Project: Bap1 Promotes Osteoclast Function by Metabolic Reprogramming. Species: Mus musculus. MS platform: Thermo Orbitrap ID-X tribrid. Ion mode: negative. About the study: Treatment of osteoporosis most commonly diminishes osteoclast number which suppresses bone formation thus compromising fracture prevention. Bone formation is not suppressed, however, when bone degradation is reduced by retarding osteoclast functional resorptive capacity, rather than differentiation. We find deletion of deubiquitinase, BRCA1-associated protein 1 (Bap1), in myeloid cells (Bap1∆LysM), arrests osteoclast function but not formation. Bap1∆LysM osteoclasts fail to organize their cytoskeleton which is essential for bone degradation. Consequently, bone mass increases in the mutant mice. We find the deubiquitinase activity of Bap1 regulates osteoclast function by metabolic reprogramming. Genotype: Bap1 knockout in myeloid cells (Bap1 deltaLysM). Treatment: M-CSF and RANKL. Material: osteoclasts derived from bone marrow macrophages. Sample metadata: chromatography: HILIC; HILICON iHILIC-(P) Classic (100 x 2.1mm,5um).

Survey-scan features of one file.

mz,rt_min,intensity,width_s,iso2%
277.145,0.87,6.3e4,7,-
841.506,0.87,6.2e4,10,-
832.515,0.87,5.7e4,7,-
297.280,0.87,5.2e4,5,-
758.499,0.87,5.2e4,8,-
70.817,0.87,5.2e4,7,-
241.072,0.87,4.6e4,10,-
116.025,0.87,4.6e4,7,-
782.498,0.87,4.5e4,8,-
235.171,0.87,4.4e4,5,-
806.495,0.87,4.1e4,5,-
313.238,0.87,4.0e4,7,-
255.233,0.90,3.1e7,7,1
283.264,0.90,2.5e7,7,1
157.123,0.90,2.1e6,7,-
281.249,0.90,1.8e6,7,8
227.202,0.90,1.7e6,5,-
199.170,0.90,8.5e5,8,-
241.218,0.90,7.6e5,7,-
253.218,0.90,6.1e5,7,-
836.547,0.90,3.3e5,8,40
810.532,0.90,3.0e5,8,52
883.538,0.90,3.0e5,8,-
365.117,0.90,2.9e5,7,-
213.186,0.90,2.0e5,8,-
267.233,0.90,1.8e5,7,-
257.176,0.90,1.7e5,7,-
269.212,0.90,1.6e5,8,-
786.522,0.90,1.1e5,8,-
173.497,0.90,1.1e5,8,-
788.548,0.90,8.2e4,8,-
225.186,0.90,6.7e4,10,-
305.249,0.90,6.7e4,7,-
808.507,0.90,6.6e4,8,-
287.140,0.90,5.8e4,8,-
94.005,0.90,5.2e4,7,-
301.238,0.90,4.9e4,7,-
309.170,0.90,4.5e4,8,-
70.816,0.90,4.0e4,7,-
881.522,0.90,3.9e4,7,-
